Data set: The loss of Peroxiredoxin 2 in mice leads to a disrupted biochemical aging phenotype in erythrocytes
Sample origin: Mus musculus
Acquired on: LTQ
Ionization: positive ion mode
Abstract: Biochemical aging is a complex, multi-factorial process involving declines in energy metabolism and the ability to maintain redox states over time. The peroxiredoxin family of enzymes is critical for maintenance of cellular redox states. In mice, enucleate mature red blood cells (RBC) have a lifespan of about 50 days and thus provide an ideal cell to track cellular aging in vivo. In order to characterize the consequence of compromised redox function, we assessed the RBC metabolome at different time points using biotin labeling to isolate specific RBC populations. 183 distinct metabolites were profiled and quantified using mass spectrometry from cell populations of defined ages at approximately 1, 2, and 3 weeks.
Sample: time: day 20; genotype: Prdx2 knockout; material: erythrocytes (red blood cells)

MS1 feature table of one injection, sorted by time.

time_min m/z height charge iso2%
4.76 454.0 5.6e4 1 -
4.76 627.9 4.9e4 - -
4.76 104.2 4.9e4 - -
4.76 401.4 4.2e4 - -
4.76 433.3 4.0e4 1 -
4.76 329.3 3.8e4 - -
4.76 795.5 3.8e4 - -
4.76 619.8 3.7e4 - -
4.76 431.3 3.6e4 - -
4.76 259.2 3.6e4 - -
4.76 773.5 3.4e4 - -
4.76 777.8 3.4e4 - -
4.76 774.5 3.2e4 - -
4.76 789.6 3.1e4 - -
4.76 809.6 3.0e4 1 -
4.76 410.0 2.3e4 - -
4.76 778.5 2.3e4 - -
4.76 808.7 2.2e4 - -
4.76 413.3 2.2e4 - -
4.76 398.2 2.2e4 - -
4.76 427.3 2.2e4 - -
4.76 375.4 2.1e4 - -
4.76 416.3 2.0e4 - -
4.76 524.0 1.9e4 - -
4.76 393.3 1.8e4 - -
4.76 409.1 1.8e4 - -
4.76 291.1 1.7e4 - -
4.76 305.2 1.7e4 - -
4.76 496.9 1.7e4 - -
4.76 447.2 1.6e4 - -
4.76 461.3 1.5e4 - -
4.76 526.3 1.5e4 - -
4.76 519.5 1.4e4 - -
4.76 345.1 1.2e4 - -
4.76 463.6 1.2e4 - -
4.76 414.3 1.2e4 - -
4.76 370.1 1.1e4 - -
4.76 429.2 1.0e4 - -
4.76 379.3 9.5e3 - -
4.77 805.6 5.4e4 - -
